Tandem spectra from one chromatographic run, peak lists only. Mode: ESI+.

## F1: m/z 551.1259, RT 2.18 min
> 70 %: 163.0393
10–30 %: 429.0711; 411.0587
≤ 10 %: 447.0854; 405.0717; 393.0564; 387.0609; 377.0797; 374.0701; 273.0257; 255.0183; 249.0328; 185.0177; 164.0425; 145.0285; 135.0470

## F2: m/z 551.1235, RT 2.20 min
> 70 %: 163.0388
10–30 %: 429.0730; 411.0576; 164.0439; 135.0439
≤ 10 %: 430.0749; 412.0641; 405.0701; 393.0492; 374.0778; 341.0504; 317.0551; 273.0277

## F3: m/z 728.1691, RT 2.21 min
> 70 %: 377.0847
30–70 %: 163.0389
10–30 %: 378.0878
≤ 10 %: 374.0783; 355.1025; 164.0406

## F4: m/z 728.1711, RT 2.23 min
> 70 %: 377.0851
30–70 %: 163.0386
10–30 %: 378.0869
≤ 10 %: 374.0769; 355.1027; 215.0535; 164.0430

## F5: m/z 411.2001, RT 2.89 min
> 70 %: 411.1976
10–30 %: 353.1523
≤ 10 %: 359.2399; 354.1631; 203.0542

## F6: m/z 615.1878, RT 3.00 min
> 70 %: 337.1048
10–30 %: 338.1068; 301.0720
≤ 10 %: 339.1139

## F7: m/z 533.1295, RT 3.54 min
> 70 %: 163.0401
10–30 %: 313.0718; 296.0644; 295.0613; 269.0822; 164.0447; 145.0262
≤ 10 %: 337.1091; 325.0173; 251.0665; 187.0377; 111.0495

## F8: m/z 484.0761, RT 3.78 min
> 70 %: 395.0285; 303.0502
30–70 %: 377.0185; 325.0309; 324.0242
10–30 %: 396.0319; 378.0201; 359.0096; 304.0527; 185.0411
≤ 10 %: 419.0329; 403.0456; 400.0369; 397.0314; 360.0083; 340.9971; 326.0361; 305.0551; 163.0376

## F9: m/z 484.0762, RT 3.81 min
> 70 %: 395.0286; 377.0193
30–70 %: 303.0497
10–30 %: 396.0323; 378.0227; 359.0067; 325.0315; 324.0257; 304.0527
≤ 10 %: 403.0471; 399.0257; 397.0291; 340.9969; 326.0349; 185.0422; 163.0393; 97.0275; 85.0296

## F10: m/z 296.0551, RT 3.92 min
> 70 %: 163.0389
30–70 %: 273.0290; 255.0178; 135.0448
10–30 %: 237.0081; 161.0101; 145.0277; 143.0016; 124.9885; 117.0325
≤ 10 %: 272.9857; 229.0369; 227.0205; 218.9972; 211.0298; 193.0152; 164.0428; 163.0051; 136.0470; 89.0388

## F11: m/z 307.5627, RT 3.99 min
> 70 %: 163.0388
30–70 %: 135.0441
10–30 %: 273.0260; 255.0195; 237.0061; 164.0438; 145.0269
≤ 10 %: 252.9813; 249.0233; 234.9672; 227.0107; 218.9973; 211.0285; 203.0237; 185.0134; 179.0264; 167.0048; 161.0122; 143.0030; 136.0436; 124.9909; 117.0322

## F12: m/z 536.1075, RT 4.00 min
> 70 %: 163.0389
30–70 %: 377.0853
10–30 %: 127.0392
≤ 10 %: 429.0682; 411.0608; 393.0519; 378.0868; 359.0753; 273.0284; 255.0171; 237.0041; 215.0525; 164.0415; 145.0283; 135.0450

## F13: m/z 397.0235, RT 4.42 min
> 70 %: 317.0643; 316.0561
10–30 %: 318.0677; 288.0633; 287.0576
≤ 10 %: 318.0137; 315.9892; 315.0508; 273.0382; 197.0110; 163.0365; 133.9725

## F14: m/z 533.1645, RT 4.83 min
> 70 %: 163.0386
30–70 %: 423.0616
10–30 %: 411.0929; 405.0526
≤ 10 %: 424.0587; 387.0403; 164.0417; 145.0277; 109.0281

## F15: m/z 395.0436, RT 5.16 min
> 70 %: 314.0785
30–70 %: 315.0840
10–30 %: 299.0560
≤ 10 %: 316.0918; 316.0591; 313.0736; 300.0604; 286.0856; 285.0752; 272.0618; 271.0667; 163.0399

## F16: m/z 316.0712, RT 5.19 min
> 70 %: 149.0595
10–30 %: 105.0336
≤ 10 %: 163.0383; 150.0638; 135.0432; 117.0302

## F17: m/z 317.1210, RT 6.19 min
> 70 %: 149.0596
10–30 %: 190.9628; 172.9520; 154.9442; 150.0621; 136.9302; 105.0343
≤ 10 %: 298.9867; 280.9720; 210.9720; 95.0856

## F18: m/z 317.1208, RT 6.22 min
> 70 %: 149.0590
30–70 %: 105.0334
10–30 %: 190.9626; 154.9415; 150.0613; 136.9310
≤ 10 %: 280.2615; 246.9873; 228.9777; 172.9531; 105.0162

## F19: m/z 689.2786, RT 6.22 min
> 70 %: 689.2834
10–30 %: 659.2662; 658.2621
≤ 10 %: 673.2731; 672.2684; 671.2720; 660.2563; 657.2639; 630.2430; 557.1977

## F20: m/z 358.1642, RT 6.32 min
> 70 %: 156.0361
30–70 %: 149.0124; 131.0013
10–30 %: 358.1659; 335.1899; 317.1766; 311.0640; 293.0548; 277.1378; 228.0567; 191.0224; 177.0082; 167.0213; 158.9967; 147.0316; 98.9757
≤ 10 %: 237.0633; 219.0178; 203.0233; 189.0073; 118.0295; 116.9865

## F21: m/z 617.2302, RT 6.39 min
> 70 %: 617.2305
30–70 %: 540.0062
10–30 %: 558.0183; 477.9921; 475.9955; 393.9716; 335.1889; 300.9907; 282.9774
≤ 10 %: 599.2209; 557.2108; 455.9877; 415.9778; 413.9756; 391.2165; 375.0269; 357.0163; 351.9603; 331.9529; 317.1790; 289.9445; 264.9679

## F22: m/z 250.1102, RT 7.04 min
> 70 %: 218.9930; 190.9628; 172.9527; 154.9414; 136.9315
30–70 %: 200.9832
10–30 %: 237.0018; 182.9747; 164.9614; 118.9207
≤ 10 %: 228.9794; 192.9612; 172.9179; 121.1010; 107.0848; 105.0716; 95.0880; 93.0691; 91.0554; 81.0726

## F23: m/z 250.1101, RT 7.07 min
> 70 %: 172.9524; 154.9429
30–70 %: 218.9955; 200.9858; 190.9617; 136.9304
10–30 %: 164.9613; 133.0692; 118.9207
≤ 10 %: 237.0047; 208.9787; 182.9714; 147.1177; 105.0704; 95.0832

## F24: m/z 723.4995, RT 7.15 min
> 70 %: 597.4856
30–70 %: 598.4923
10–30 %: 599.4954; 595.4780; 263.2372; 135.1177
≤ 10 %: 601.5276; 600.4949; 597.3632; 596.4688; 338.2737; 337.2719; 335.2594; 317.2505; 261.2233; 183.0424; 161.1339; 149.1303; 127.0174; 123.1136; 121.0985; 95.0848

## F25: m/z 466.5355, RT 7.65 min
> 70 %: 466.5363
10–30 %: 464.3067; 463.3048
≤ 10 %: 337.2702

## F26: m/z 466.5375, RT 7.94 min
> 70 %: 466.5356
30–70 %: 339.2879
≤ 10 %: 340.3000; 226.9418; 149.1361; 135.1157; 131.9514

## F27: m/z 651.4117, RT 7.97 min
> 70 %: 337.1049
30–70 %: 633.3972; 229.1442
10–30 %: 615.3884; 489.3624; 479.2983; 387.2632; 369.2408; 338.1081; 335.2583; 184.0750; 155.1053; 121.1025; 109.1029
≤ 10 %: 651.4081; 634.4011; 373.1825; 351.2329; 277.2133; 259.2086; 173.1195; 135.1175

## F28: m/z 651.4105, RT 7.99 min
> 70 %: 337.1044
30–70 %: 229.1423; 184.0733
10–30 %: 634.4025; 633.4031; 373.1876; 369.2457; 338.1059; 230.1466; 173.1139; 109.1020
≤ 10 %: 597.3840; 489.3568; 479.3048; 461.2900; 351.2322; 335.2599; 301.2187; 211.1345; 149.1306; 145.1046; 121.1031

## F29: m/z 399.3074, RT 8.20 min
> 70 %: 399.3079
10–30 %: 337.2051; 175.0159
≤ 10 %: 355.2140; 319.1984; 311.2945; 231.0735

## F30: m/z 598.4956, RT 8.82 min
> 70 %: 595.2833
10–30 %: 596.2859; 535.2626
≤ 10 %: 594.2806

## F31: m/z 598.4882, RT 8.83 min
> 70 %: 595.2820
10–30 %: 596.2861; 535.2633
≤ 10 %: 598.4922; 594.2775; 534.2568; 507.2293; 221.1541; 135.1176; 121.1011

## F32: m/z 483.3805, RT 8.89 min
> 70 %: 480.5164
30–70 %: 483.3809; 481.5181
≤ 10 %: 464.4792; 256.2668; 228.2353

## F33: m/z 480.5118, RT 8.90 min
> 70 %: 480.5132
≤ 10 %: 228.2326

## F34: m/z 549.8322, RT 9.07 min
> 70 %: 380.6744
30–70 %: 381.1682
10–30 %: 533.2571; 410.6784; 381.6758; 228.0857; 154.0517

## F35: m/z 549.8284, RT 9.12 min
> 70 %: 380.6725
30–70 %: 381.1761
10–30 %: 534.2614; 533.2495; 494.0026; 410.6767; 228.0881

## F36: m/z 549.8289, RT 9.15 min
> 70 %: 380.6705
30–70 %: 533.2581; 381.1733; 228.0854
10–30 %: 548.0426; 411.1790; 381.6772; 154.0506

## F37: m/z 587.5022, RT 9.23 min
> 70 %: 587.5046
10–30 %: 560.2275; 559.2286; 558.0240; 531.2405; 221.1555; 197.1315; 165.0901; 159.1165; 147.1146; 145.0983; 135.1171; 133.0995; 121.1020; 119.0854; 109.1021; 95.0871
≤ 10 %: 515.2486; 261.2255; 157.1006; 137.1329; 131.0856

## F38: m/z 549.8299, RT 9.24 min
> 70 %: 380.6715
30–70 %: 381.1717
10–30 %: 533.2582; 411.1840; 381.6760; 228.0889; 154.0482
≤ 10 %: 547.4920; 546.4937; 534.2606; 410.6791; 210.0748; 111.1146

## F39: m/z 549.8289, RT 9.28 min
> 70 %: 380.6708
30–70 %: 381.1722
10–30 %: 533.2521; 410.6825; 381.6768; 228.0861; 154.0470
≤ 10 %: 547.4986; 534.2597; 411.1832; 377.1797; 125.1316; 111.1175; 97.1025; 83.0859

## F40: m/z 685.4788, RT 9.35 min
> 70 %: 559.4721
30–70 %: 560.4758
10–30 %: 664.6259; 299.2557
≤ 10 %: 665.6287; 561.4749; 337.2675; 327.2928; 317.2444; 298.2732; 280.2632; 263.2394; 262.2533; 261.2206; 225.2226; 183.0407; 173.1310; 135.1147; 121.1016; 109.1016; 95.0854; 93.0683

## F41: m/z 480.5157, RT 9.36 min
> 70 %: 480.5162
≤ 10 %: 478.5351; 284.2963; 256.2668; 228.2318

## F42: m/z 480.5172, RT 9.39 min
> 70 %: 480.5168
≤ 10 %: 478.5375; 284.2990; 256.2617; 228.2311

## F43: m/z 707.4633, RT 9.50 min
> 70 %: 585.4894
30–70 %: 707.4641; 148.9975
10–30 %: 586.4919; 582.4618; 581.4569; 559.4723
≤ 10 %: 580.5109; 579.4982; 560.4770; 335.2573; 325.2738; 261.2218; 251.2352; 183.0401; 155.0115; 153.1248; 149.1333; 135.1162; 121.0996; 119.0852; 109.1005

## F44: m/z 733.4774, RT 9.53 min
> 70 %: 733.4773; 148.9971
30–70 %: 611.5005; 608.4758; 607.4702; 585.4903
10–30 %: 612.5065; 605.5129; 591.5433; 586.4921; 184.0736; 167.0078
≤ 10 %: 730.4532; 609.4799; 592.5327; 587.5001; 465.2408; 335.2557; 201.0488; 183.0425; 121.1025; 95.0860

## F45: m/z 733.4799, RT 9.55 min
> 70 %: 733.4793; 607.4697; 148.9970
30–70 %: 611.5064; 608.4755
10–30 %: 612.5126; 606.5153; 605.5138; 591.5396; 586.4877; 585.4893; 547.4697; 184.0732; 183.0408; 135.1199; 121.1005; 95.0851
≤ 10 %: 609.4783; 607.5338; 592.5370; 587.5010; 109.1021

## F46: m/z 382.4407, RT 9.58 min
> 70 %: 382.4402

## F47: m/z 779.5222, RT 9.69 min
> 70 %: 184.0732
30–70 %: 653.5134; 317.2474
10–30 %: 654.5192; 374.2791; 373.2747; 337.2752
≤ 10 %: 655.5236; 597.4915; 391.2858; 355.2622; 336.2637; 335.2568; 318.2532; 257.1902; 201.0517; 185.0775; 183.0409

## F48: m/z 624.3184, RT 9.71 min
> 70 %: 621.3082
30–70 %: 622.3113
10–30 %: 622.0289; 561.2869
≤ 10 %: 593.2771; 562.2896

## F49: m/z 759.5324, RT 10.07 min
> 70 %: 573.4890
30–70 %: 574.4934
10–30 %: 575.4977; 184.0733
≤ 10 %: 335.2579; 313.2724; 261.2215; 239.2375; 183.0415

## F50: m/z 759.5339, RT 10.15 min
> 70 %: 573.4879
30–70 %: 574.4918
10–30 %: 575.4979; 184.0733
≤ 10 %: 335.2581; 313.2741; 261.2224; 239.2380; 183.0420

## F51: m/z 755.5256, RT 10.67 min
> 70 %: 573.4871
10–30 %: 629.5123; 574.4908; 317.2475
≤ 10 %: 630.5213; 575.5034; 374.2772; 373.2734; 335.2561; 318.2493; 313.2729; 239.2351; 184.0720; 183.0410; 121.1014

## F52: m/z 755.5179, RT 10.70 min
> 70 %: 573.4895
30–70 %: 574.4916
10–30 %: 629.5134; 317.2490
≤ 10 %: 630.5154; 575.5006; 374.2755; 373.2736; 318.2526; 313.2747; 261.2182; 239.2368; 201.0530; 184.0747; 183.0420

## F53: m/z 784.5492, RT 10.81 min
> 70 %: 599.5018
30–70 %: 600.5082
10–30 %: 601.5115; 573.4874; 184.0729
≤ 10 %: 659.6008; 608.5609; 602.5193; 598.4930; 597.4901; 575.4985; 574.4926; 339.2875; 335.2613; 317.2461; 265.2539; 263.2354; 261.2253; 183.0418; 123.1178

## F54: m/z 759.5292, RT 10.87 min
> 70 %: 573.4885
30–70 %: 574.4921
10–30 %: 575.4996
≤ 10 %: 576.5104; 335.2584; 313.2719; 261.2219; 239.2386; 184.0740; 183.0422

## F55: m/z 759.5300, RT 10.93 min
> 70 %: 573.4881
30–70 %: 574.4918
10–30 %: 575.4960
≤ 10 %: 576.5045; 313.2726; 261.2230; 239.2356; 183.0418

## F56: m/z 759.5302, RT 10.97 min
> 70 %: 573.4878
30–70 %: 574.4909
10–30 %: 575.5022
≤ 10 %: 576.5035; 335.2565; 313.2727; 261.2219; 239.2363; 183.0420; 121.1009

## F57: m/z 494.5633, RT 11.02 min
> 70 %: 494.5639
≤ 10 %: 492.5524; 492.5238; 491.2997; 271.2895; 270.3151; 270.2796; 256.2640; 243.2510; 242.2827; 242.2455; 85.1037

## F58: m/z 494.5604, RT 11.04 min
> 70 %: 494.5611
≤ 10 %: 492.5450; 492.3103; 491.2967; 284.2934; 270.3154; 270.2789; 270.2510; 256.3023; 256.2660; 243.2549; 242.2831; 242.2476

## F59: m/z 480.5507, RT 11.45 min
> 70 %: 480.5504
≤ 10 %: 479.2432

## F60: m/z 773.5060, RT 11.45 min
> 70 %: 773.5079; 647.5020; 148.9972
30–70 %: 648.5020
10–30 %: 770.4840; 649.5123; 645.5446; 625.5196; 599.5026; 573.4872; 465.2381; 167.0074
≤ 10 %: 771.4764; 645.4910; 627.5251; 626.5251; 600.5052; 574.4932; 333.2787; 184.0739; 183.0400; 107.0850

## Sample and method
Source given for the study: food metagenome
Acquired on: maXis
Run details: method: C18 reverse phase UHPLC, ESI positive, Bruker maXis impact HD; extract: ethanol-water (19:1); food category: food_source_plant; setting: solid material, frozen
Dataset: GFOP - Food - Beverage - Data set 1
Tags: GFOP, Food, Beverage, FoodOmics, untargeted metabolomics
